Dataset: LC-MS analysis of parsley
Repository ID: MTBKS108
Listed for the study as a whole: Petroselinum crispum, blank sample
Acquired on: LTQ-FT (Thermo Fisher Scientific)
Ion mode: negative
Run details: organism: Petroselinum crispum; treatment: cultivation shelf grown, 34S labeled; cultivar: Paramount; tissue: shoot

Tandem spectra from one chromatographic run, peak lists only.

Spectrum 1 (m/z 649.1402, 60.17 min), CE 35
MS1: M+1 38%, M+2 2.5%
631.3599	9
630.2315	5
621.3456	1
617.2663	3
616.3226	17
615.4064	3
614.5771	4
613.6910	3
605.3619	100
604.5519	22
603.4360	2
602.4150	2
568.2792	1
565.4985	2
527.2670	9
526.2372	2
525.3124	2
488.9003	1
483.5502	1
482.3969	2

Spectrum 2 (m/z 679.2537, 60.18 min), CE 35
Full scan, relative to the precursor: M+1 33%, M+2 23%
661.4207	6
657.4879	4
652.1543	2
643.4279	3
635.2879	100
633.4161	7
605.1921	2
595.1870	2
587.3609	4
581.6882	3
563.3938	2
533.3922	6
521.1270	4
515.5777	2
512.1732	5
467.2064	2
425.3070	3
343.2212	2

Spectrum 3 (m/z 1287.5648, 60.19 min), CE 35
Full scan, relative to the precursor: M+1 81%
803.7601	100
630.3431	57

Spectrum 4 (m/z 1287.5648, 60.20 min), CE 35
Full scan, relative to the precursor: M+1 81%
1270.5787	91
1256.8939	33
1212.4546	100
790.4406	87
713.1464	67

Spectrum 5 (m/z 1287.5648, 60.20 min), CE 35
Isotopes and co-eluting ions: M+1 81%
1225.4369	100
1207.4116	21
1204.0356	67
1155.0342	11
963.2819	60
721.4683	48
657.9611	21
535.3817	24

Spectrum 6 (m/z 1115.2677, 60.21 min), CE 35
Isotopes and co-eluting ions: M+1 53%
1096.2754	6
1083.5447	3
1070.9991	28
1052.6228	5
1029.3223	4
1027.2937	100
1018.7642	11
1011.1129	14
985.2490	6
896.7279	2
871.5389	2
862.9966	7
719.4951	1
702.7682	3
697.0365	6
660.2646	2
637.3850	3
545.5667	1
544.0238	8
512.9935	1
430.9772	2
411.2597	7

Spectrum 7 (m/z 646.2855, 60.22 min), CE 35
614.3564	100
613.5717	22
612.4301	8
570.3901	11
569.4273	2
568.3495	3
523.2547	3
522.3063	2

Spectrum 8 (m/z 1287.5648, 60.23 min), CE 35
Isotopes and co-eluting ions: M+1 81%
1245.9080	100
1211.3818	25
1091.7111	90
1051.5398	83
1019.2405	89

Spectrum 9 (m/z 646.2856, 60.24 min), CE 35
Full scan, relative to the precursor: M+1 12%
614.3293	100
613.3783	80
612.4984	12
611.3422	2
570.3823	12
569.3847	10
568.4998	5
523.3151	5
522.2939	5
521.3399	2
491.2253	1
490.3603	2

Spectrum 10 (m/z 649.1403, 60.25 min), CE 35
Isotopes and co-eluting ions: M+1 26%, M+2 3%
631.4987	8
630.5008	4
627.0865	4
621.3537	4
619.4484	1
617.2573	2
616.2787	21
615.2650	7
613.0856	4
607.4418	1
605.3459	100
604.5526	13
586.5922	3
572.3856	2
569.5057	2
563.4106	3
528.3170	1
527.3947	16
526.6118	3
524.2010	1
484.4266	1
482.3279	2

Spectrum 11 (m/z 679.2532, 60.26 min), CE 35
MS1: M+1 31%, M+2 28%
661.5086	6
660.8834	3
643.5433	4
637.5497	4
635.2580	100
634.3045	6
633.2508	6
631.7463	7
625.3693	3
617.3754	2
611.3284	1
594.2990	3
593.2158	2
591.3638	3
577.5128	6
557.3511	3
551.5476	4
547.9378	1
510.3459	1
499.3820	2
408.4396	3
309.3794	1

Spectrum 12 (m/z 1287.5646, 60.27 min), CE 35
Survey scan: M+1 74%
1259.4805	100
1245.6171	4
1151.8212	22
1053.1882	44
624.7797	28

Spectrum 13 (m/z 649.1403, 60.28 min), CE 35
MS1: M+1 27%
631.5227	3
630.5030	6
621.2742	1
617.4037	5
616.4075	16
615.1791	2
613.1760	1
605.3133	100
603.2724	2
586.1140	1
571.9768	2
570.1619	1
563.2620	2
527.3631	15
526.2415	2
525.2635	2
484.2663	1
482.2310	1
221.2232	1

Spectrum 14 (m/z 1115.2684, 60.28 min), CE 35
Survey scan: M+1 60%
1096.6283	15
1081.9083	2
1071.5331	4
1070.8875	100
1053.6494	3
1029.8894	2
1027.2063	92
1009.3965	4
985.3655	3
922.6228	6
863.4825	5
829.1353	2
742.5339	3
666.4261	3
659.1675	6
657.6686	7
605.0575	4
551.1400	2
513.3555	5
512.3322	5

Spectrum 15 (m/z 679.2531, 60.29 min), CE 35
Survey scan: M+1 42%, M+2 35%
662.1567	17
661.4070	52
647.4579	23
635.2144	100
629.3458	65
619.3476	15
601.2937	7
577.1576	28
556.7854	8
533.2171	14
514.1686	11
451.4466	7
377.1733	21
223.7649	43
213.1320	15

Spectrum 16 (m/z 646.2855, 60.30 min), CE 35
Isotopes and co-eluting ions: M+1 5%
614.3856	100
613.4069	45
612.4243	9
611.2913	1
570.3914	12
569.3589	6
568.2778	3
523.3576	4
522.3138	4
521.2458	1

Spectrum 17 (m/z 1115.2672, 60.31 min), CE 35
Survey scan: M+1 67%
1098.7129	17
1097.6635	6
1072.1836	32
1071.1604	34
1053.0734	3
1030.3766	7
1029.2942	7
1028.2477	100
1027.3721	51
992.5671	4
963.3365	3
937.1393	2
864.1974	7
863.4355	3
859.3997	7
703.2354	12
701.3239	5
660.1665	9
659.2723	8
643.5999	3
624.3339	2
502.3148	4

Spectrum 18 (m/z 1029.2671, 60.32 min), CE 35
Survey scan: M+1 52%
1011.5557	2
1010.4539	1
985.4214	100
984.7993	30
978.4683	1
941.7567	2
937.7825	2
885.2454	3
869.3248	1
865.0131	1
864.1787	1
862.3771	3
789.4658	2
787.2064	5
759.5850	3
667.2583	11
617.1096	1
434.3943	8
404.3983	4
325.1078	7
309.2611	3

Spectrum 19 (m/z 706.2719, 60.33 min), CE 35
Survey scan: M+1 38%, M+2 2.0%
689.4138	100
688.6680	46
684.9926	32
674.9517	93
672.9287	39
671.1065	69
668.9600	21
667.3099	22
664.1550	19
663.2295	45
644.6154	28
635.3063	31
631.9628	19
631.1158	18
630.2331	26
622.6323	18
585.4913	52
584.4464	56
575.6331	21
531.5467	26
401.1261	23
385.1263	20

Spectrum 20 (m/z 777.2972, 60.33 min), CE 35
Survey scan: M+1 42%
759.3502	20
758.2575	15
755.0040	25
733.4542	100
731.1767	42
713.4249	22
707.1091	22
689.3090	21
686.9821	17
683.5687	15
677.3701	19
675.2426	20
660.2925	13
654.9318	27
637.6218	15
635.5289	15
619.4913	15
582.5256	19
545.3624	64
514.3858	13
399.2128	16
253.3051	15

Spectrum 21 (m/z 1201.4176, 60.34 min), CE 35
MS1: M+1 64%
1182.8575	7
1169.4376	8
1157.2498	100
1086.1450	44
1082.8428	4
931.6753	10

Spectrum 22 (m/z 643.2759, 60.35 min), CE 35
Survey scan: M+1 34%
611.3422	100
567.3423	14
520.2990	6
488.3165	2

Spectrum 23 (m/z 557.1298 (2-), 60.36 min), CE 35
535.1299	5
513.7932	1
513.1896	100
471.1926	3
349.1956	2

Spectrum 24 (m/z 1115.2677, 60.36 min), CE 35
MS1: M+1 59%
1073.8701	1
1072.1559	46
1071.0703	41
1069.6348	1
1056.9919	1
1044.7957	3
1030.3142	5
1028.2722	100
1027.2795	88
1013.4004	2
958.4933	3
863.4801	2
716.7150	2
703.8478	2
702.7753	11
693.6190	3
660.3742	2
659.3413	6
587.1782	2
569.3444	4
529.1790	2
367.1772	4

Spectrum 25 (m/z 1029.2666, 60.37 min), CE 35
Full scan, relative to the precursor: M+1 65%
1001.0244	7
1000.3698	7
985.4387	100
984.8319	45
983.1344	4
940.5970	6
939.1277	4
911.6185	3
898.9924	1
859.6187	2
821.3909	9
791.5691	9
790.3121	4
721.2922	1
701.0295	2
667.3215	2
663.5985	3
627.4313	2
497.3598	11
491.5185	10
366.8771	1
291.0822	3

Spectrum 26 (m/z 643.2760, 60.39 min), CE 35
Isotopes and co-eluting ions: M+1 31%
611.2955	100
567.3375	15
520.3581	7
488.4252	2

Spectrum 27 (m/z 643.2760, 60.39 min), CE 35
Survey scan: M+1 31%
612.3257	73
611.3057	100
568.3800	10
567.3724	12
521.3159	3
520.3129	7

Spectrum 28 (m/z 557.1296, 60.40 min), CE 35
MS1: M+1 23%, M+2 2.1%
535.1331	9
513.2586	100
471.3300	3
349.1834	1
163.1306	1

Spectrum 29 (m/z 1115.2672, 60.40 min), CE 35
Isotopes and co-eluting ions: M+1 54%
1098.2552	5
1080.8123	2
1072.9441	5
1072.0742	72
1071.2123	50
1065.5044	14
1030.1399	3
1028.3855	100
1027.2848	91
1010.4097	4
986.1547	4
937.5278	3
923.4641	3
894.4597	4
863.2029	2
702.9881	14
701.6471	4
678.3497	3
667.5548	8
660.2784	3
659.4780	13
576.2957	5

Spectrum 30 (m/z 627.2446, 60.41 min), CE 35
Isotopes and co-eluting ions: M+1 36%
610.6376	1
609.5328	5
595.2366	2
583.4306	100
581.5460	1
564.3160	2
554.9821	2
513.6829	1
466.3242	2
465.3810	2
447.3198	1
414.4506	1

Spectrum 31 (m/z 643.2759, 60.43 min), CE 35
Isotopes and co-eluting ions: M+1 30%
611.2866	100
567.3564	14
520.3021	7
488.2414	1

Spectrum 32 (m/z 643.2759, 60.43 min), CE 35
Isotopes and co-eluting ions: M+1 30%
612.2944	100
611.3326	77
568.3513	14
567.3985	11
521.2686	5
520.2747	5
489.2670	2

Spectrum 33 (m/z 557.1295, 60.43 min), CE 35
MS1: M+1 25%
535.2263	4
513.1735	100
471.2864	2
349.2213	2

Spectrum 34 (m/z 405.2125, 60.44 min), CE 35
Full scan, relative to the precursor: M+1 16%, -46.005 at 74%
390.0850	9
388.3973	3
387.2653	57
386.3156	10
375.4065	7
374.3795	3
369.4005	7
361.1408	4
359.2171	100
358.2371	9
347.1145	5
343.3168	8
328.1864	4
325.0801	4
316.9637	6
293.2632	13
291.0573	7
288.9426	14
287.1240	11
260.9029	4
256.8275	5
223.0764	7

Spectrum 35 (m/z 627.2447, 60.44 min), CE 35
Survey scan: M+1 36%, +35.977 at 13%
609.3998	6
583.3298	100
565.4670	2
541.1209	1

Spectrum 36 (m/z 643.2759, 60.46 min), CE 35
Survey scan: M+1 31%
612.3564	59
611.3923	100
568.3898	9
567.4024	12
521.3972	3
520.2896	6

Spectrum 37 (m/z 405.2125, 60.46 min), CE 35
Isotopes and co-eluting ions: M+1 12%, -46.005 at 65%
387.2841	31
377.2889	10
361.3434	16
359.3376	100
358.4432	10
345.2896	5
341.4246	16
333.1146	21
311.3219	7
309.1483	16
277.1779	4
261.3049	3
239.1783	4
235.2029	3
229.9195	3
229.0066	8
191.1237	8
188.9777	13
171.1851	12
165.2147	4
161.0726	4
144.0619	4

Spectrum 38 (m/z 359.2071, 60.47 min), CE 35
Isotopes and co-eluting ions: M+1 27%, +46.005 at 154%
343.9724	4
343.3298	8
342.3045	5
341.2735	100
340.2469	11
331.2552	5
327.2861	45
326.2347	60
316.2195	4
315.3353	5
314.6812	8
313.2791	11
299.1367	4
297.2868	11
286.9860	3
279.2869	6
274.2859	4
271.0093	4
263.2402	3
257.1793	6
230.9112	3
153.0523	3

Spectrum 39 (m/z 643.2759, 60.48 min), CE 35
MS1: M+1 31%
627.3123	1
613.3521	100
612.3425	31
611.4804	4
601.1669	2
569.4247	18
568.2970	4
567.4785	1
522.3454	4
521.2791	4

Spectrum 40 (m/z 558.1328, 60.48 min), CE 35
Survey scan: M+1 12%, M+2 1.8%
540.1023	2
535.7027	34
526.0396	2
514.2424	100
472.0904	4
470.2167	1
350.1321	1

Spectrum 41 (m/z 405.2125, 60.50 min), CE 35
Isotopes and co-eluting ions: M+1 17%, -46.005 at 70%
388.1475	3
387.3932	38
386.2340	7
369.6654	3
368.1334	4
359.3902	100
345.1953	7
340.8089	11
321.2298	2
320.0875	2
319.2747	3
311.2474	2
298.3235	3
289.1897	9
281.2246	3
277.3263	4
251.2992	6
248.2152	4
238.8629	4
219.9692	2
215.2440	2
205.0699	2

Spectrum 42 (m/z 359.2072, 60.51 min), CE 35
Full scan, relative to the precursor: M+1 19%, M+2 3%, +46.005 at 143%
343.9773	3
342.3890	4
341.3326	100
340.6977	17
339.2083	3
327.2527	29
326.1703	73
323.2433	9
317.3123	4
315.1973	19
313.0898	14
299.1616	12
297.1247	8
293.0936	5
288.1229	4
281.3184	3
275.1029	6
271.2544	4
259.1381	5
258.0146	4
217.1349	3
197.2349	2

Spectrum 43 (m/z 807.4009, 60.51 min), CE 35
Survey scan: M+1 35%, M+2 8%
790.6104	53
789.2694	100
775.2872	84
763.6429	36
762.7033	16
744.8532	16
743.2246	39
734.5905	43
731.6467	59
730.5883	19
711.1198	50
709.3720	18
703.0535	26
679.0731	27
677.1445	45
623.4246	16
610.7315	27
527.3940	55
476.0988	35
402.2330	16
359.2907	34
357.2898	22

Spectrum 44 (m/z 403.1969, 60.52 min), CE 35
397.2463	11
385.2092	66
383.2514	6
375.3874	9
367.3499	60
362.9739	8
360.3761	5
359.2818	14
357.0989	100
349.1139	14
345.1455	15
339.1732	9
331.3872	6
305.3014	13
294.0872	7
289.3082	8
264.1081	15
257.2094	6
233.1748	8
205.0368	6
171.1564	18
141.9291	7

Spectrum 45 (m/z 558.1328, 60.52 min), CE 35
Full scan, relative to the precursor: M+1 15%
540.3546	3
539.5368	1
535.6750	32
526.4771	2
514.2977	100
513.5038	70
472.1241	1
471.3994	1
350.2285	1

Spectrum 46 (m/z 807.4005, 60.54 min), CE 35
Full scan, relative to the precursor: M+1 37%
789.1761	47
775.5928	16
774.7294	21
763.4269	75
760.8334	30
739.2484	15
731.2866	23
717.4479	23
697.5502	9
687.6559	21
656.4106	11
646.6486	16
638.5488	10
623.1611	21
571.2261	17
569.6603	10
554.8580	29
543.9651	9
513.1912	12
429.2673	15
391.1393	13
359.0316	100

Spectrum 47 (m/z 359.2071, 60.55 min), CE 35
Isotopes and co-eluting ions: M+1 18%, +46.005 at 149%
343.0403	10
341.3816	69
340.2811	11
327.1951	42
326.2859	100
325.2228	16
323.1428	8
315.1541	17
313.1987	3
299.1481	4
297.3033	17
283.0690	8
259.3094	7
258.2367	3
255.0660	5
253.0998	3
230.9225	3
221.2012	3
215.0280	4
209.1887	3
197.0936	3
193.0251	3

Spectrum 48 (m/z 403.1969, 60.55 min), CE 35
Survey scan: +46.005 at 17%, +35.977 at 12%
389.2943	14
384.9886	71
375.2269	32
371.3075	12
365.2025	9
361.0865	27
359.1128	29
357.1950	100
355.7784	12
339.3242	77
335.1319	11
323.3918	17
311.7131	15
307.1505	11
291.0433	13
289.1107	12
287.2206	23
275.2299	18
271.1850	10
199.0272	15
184.9570	24
129.1034	15

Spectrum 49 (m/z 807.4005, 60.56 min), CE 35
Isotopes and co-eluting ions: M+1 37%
790.3633	49
789.7247	82
776.9971	62
750.6151	33
747.5028	42
732.3383	95
731.4072	84
721.3931	53
719.6846	28
718.0584	19
700.1352	78
682.3694	32
675.0936	45
638.2938	25
623.1338	27
618.2368	45
597.2874	25
594.5977	30
567.1232	34
564.1434	33
370.3866	26
359.2628	100

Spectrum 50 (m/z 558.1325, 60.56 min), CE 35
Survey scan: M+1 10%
540.4526	2
536.2761	1
535.5626	25
514.2072	100
513.5469	52
472.2541	2
470.2560	2
350.1461	2
349.0877	3
162.9334	1

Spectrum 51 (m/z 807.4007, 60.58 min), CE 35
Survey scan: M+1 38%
789.1024	60
784.7428	70
777.1570	14
763.4219	68
748.7388	13
744.2847	14
723.6132	17
721.3338	15
717.1813	17
708.1442	13
651.5795	16
643.4636	35
633.1055	21
631.1729	19
630.4202	19
626.6243	28
605.3320	19
515.3729	30
449.1742	37
447.7187	17
367.9503	35
358.9583	100

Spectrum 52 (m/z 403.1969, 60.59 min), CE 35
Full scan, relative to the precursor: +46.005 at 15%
394.8321	31
385.7946	24
385.1266	70
383.3640	12
373.2736	10
371.0909	100
369.3374	11
367.4188	32
358.9608	29
357.2357	96
339.2924	60
326.8532	10
315.3841	42
305.0808	9
275.2450	21
273.2625	43
267.2979	40
265.1956	15
263.0327	21
250.1960	27
174.1204	9
134.8578	14

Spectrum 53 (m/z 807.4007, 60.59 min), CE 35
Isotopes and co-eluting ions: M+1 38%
790.4081	100
780.7609	47
764.2473	98
761.3053	20
734.1292	19
724.7457	21
721.6945	22
713.1354	20
703.4199	22
658.2925	62
646.4413	38
645.7452	21
637.2994	18
605.3217	27
598.6207	19
594.6225	20
580.3207	36
533.9072	18
526.3113	21
360.2710	43
359.2499	19
346.2789	23

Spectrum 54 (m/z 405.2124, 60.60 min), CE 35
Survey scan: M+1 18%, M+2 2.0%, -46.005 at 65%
388.9953	9
388.1023	14
387.2302	39
370.2145	74
363.1106	42
362.2198	62
360.3979	100
344.0646	5
342.3962	32
334.2842	17
332.9608	12
319.1559	11
317.0587	6
310.9958	74
295.8691	11
292.9246	18
254.0115	6
247.0170	20
245.1131	12
211.9686	28

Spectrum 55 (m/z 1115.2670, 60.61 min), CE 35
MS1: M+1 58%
1099.8147	3
1098.4652	17
1072.9993	96
1071.9561	16
1054.8583	21
1044.8660	6
1032.8494	3
1031.8687	2
1031.2581	17
1029.3359	100
1028.5557	75
982.8048	14
959.7534	9
939.5944	3
738.2882	21
705.2925	6
704.2733	17
676.4352	6
660.3157	3
635.1633	11
513.2324	3
368.1898	5

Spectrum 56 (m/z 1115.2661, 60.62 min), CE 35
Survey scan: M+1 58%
1096.3401	6
1071.0476	59
1070.1821	2
1053.2690	5
1032.2397	2
1027.3369	100
1024.3264	4
1008.0660	7
985.2471	6
939.5157	4
930.2596	6
863.4757	2
841.2308	4
832.4069	6
819.4651	5
768.3792	1
702.9970	2
659.0887	11
557.1910	2
545.1084	4
471.0858	3
353.3370	2

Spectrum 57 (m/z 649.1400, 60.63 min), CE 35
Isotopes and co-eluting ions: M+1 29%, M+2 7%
631.3271	26
630.3336	16
619.9160	4
613.2584	7
605.3848	100
604.7509	23
603.0179	5
590.6324	3
587.2563	11
586.3481	8
569.7100	3
565.1275	2
562.7150	4
558.6637	2
533.6955	2
525.4459	5
524.2987	4
516.5164	2
499.3299	4
470.5363	3
457.3092	2
291.2749	4

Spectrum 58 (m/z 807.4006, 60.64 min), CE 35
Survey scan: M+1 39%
800.5911	28
793.6027	21
791.8574	71
789.7413	44
778.5474	26
776.5729	39
764.0390	52
761.9994	100
745.2444	32
740.2366	22
718.8719	21
717.3509	38
668.3437	32
631.1876	18
597.1795	16
548.9510	52
532.9597	17
531.4232	56
515.4607	17
506.2322	23
479.5770	25
339.3785	19

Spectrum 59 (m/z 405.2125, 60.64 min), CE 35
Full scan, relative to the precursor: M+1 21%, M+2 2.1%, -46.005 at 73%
391.4482	4
388.8958	40
381.3366	5
378.9289	17
374.1336	7
370.2653	39
363.1957	17
362.0475	18
360.1815	100
344.2252	4
343.2869	4
319.2288	5
318.3767	4
315.9684	3
311.8655	7
310.9658	64
306.3442	20
292.9709	41
288.3324	3
260.2484	3
249.3064	5
247.0400	6

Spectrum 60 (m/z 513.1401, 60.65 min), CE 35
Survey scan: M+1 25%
495.2982	3
491.4702	1
490.6547	5
469.3203	37
468.6644	2
467.1653	2
386.0878	2
381.2646	5
367.2179	17
349.1064	100
343.0796	2
331.0144	2
329.2650	2
309.2822	1
307.3456	1
291.2261	28
289.1721	2
265.3101	1
217.2242	1
187.8877	1
186.9612	1
163.0483	63

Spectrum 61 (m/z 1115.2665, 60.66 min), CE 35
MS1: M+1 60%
1097.7119	6
1079.4534	7
1071.7986	2
1071.1412	48
1053.1836	5
1035.8138	7
1028.9808	4
1027.9004	6
1027.2130	100
976.6282	1
966.2513	2
863.5270	3
805.2480	1
761.2766	2
746.3390	3
703.1364	6
676.6641	2
659.3059	10
416.3086	2
381.3185	2
348.1616	1

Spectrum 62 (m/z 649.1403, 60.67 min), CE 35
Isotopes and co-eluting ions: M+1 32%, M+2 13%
631.4675	5
630.3786	6
617.4040	3
613.6231	2
611.0861	2
607.3962	1
605.2707	100
589.1801	1
586.4936	5
568.1378	3
565.3861	1
563.1337	4
560.4811	3
559.2388	1
530.9979	1
527.3302	2
525.5833	5
498.1647	2
479.4937	2
471.2913	2
422.1490	2
381.4595	1

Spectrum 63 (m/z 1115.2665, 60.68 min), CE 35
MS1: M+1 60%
1099.5745	45
1098.3488	30
1097.6431	20
1095.0635	15
1085.0452	17
1073.2871	77
1072.1829	33
1068.7642	8
1045.7600	25
1029.2520	100
1028.2161	22
1009.7275	15
820.2073	4
727.4493	20
705.4899	11
704.1555	15
695.1544	10
660.0945	6
659.1760	6
653.1394	7
368.1087	6
321.2281	31
